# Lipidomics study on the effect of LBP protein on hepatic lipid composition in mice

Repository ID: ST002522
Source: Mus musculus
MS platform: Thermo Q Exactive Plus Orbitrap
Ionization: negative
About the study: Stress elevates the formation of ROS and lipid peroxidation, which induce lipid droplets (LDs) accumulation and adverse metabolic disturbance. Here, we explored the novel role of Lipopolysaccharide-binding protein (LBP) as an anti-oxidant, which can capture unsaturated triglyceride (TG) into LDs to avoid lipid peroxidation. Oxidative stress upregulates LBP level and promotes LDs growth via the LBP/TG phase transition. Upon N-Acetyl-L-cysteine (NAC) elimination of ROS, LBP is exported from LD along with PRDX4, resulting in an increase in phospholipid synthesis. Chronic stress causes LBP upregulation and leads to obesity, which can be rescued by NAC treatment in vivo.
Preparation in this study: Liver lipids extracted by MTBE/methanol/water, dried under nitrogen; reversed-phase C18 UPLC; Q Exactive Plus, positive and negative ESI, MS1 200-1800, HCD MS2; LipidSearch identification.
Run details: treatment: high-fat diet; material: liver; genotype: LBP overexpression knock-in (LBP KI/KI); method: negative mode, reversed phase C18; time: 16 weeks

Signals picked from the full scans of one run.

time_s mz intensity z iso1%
923 1537.9257 4.2e5 1 78
923 262.7670 3.7e5 - -
923 260.7700 3.3e5 - -
924 265.1461 1.3e6 - -
930 1473.9714 1.1e6 1 95
930 1495.9543 3.7e5 1 94
935 306.9169 3.1e5 - -
942 1423.9561 4.5e5 1 83
943 1449.9715 3.8e6 1 89
943 1471.9529 1.1e6 1 101
943 1539.9407 3.6e5 1 86
945 352.7051 6.3e5 - -
945 354.7020 5.5e5 1 8
945 262.7669 4.2e5 1 6
945 260.7700 3.1e5 - -
947 1475.9861 6.8e5 1 93
949 316.7368 8.8e5 - -
949 318.7350 4.1e5 - -
957 820.7358 5.5e5 1 61
959 846.7508 3.2e5 1 56
961 1451.9871 1.7e6 1 83
961 1473.9691 4.7e5 1 99
961 1425.9715 4.1e5 1 74
963 352.7051 5.6e5 - -
963 354.7021 5.1e5 1 9
964 1478.0019 3.6e5 1 79
978 276.7973 2.5e6 - -
978 211.8808 6.6e5 - -
978 354.7021 5.6e5 1 10
978 352.7051 5.6e5 - -
979 262.8779 6.0e5 - -
983 499.3609 3.6e5 - -
989 223.0264 3.4e5 - -
991 1002.8449 5.9e5 1 62
993 976.8289 7.4e5 1 64
996 349.8724 7.1e5 - -
997 276.7973 1.7e6 - -
997 211.8808 5.6e5 - -
997 262.8779 4.3e5 - -
1001 928.8293 4.3e5 1 65
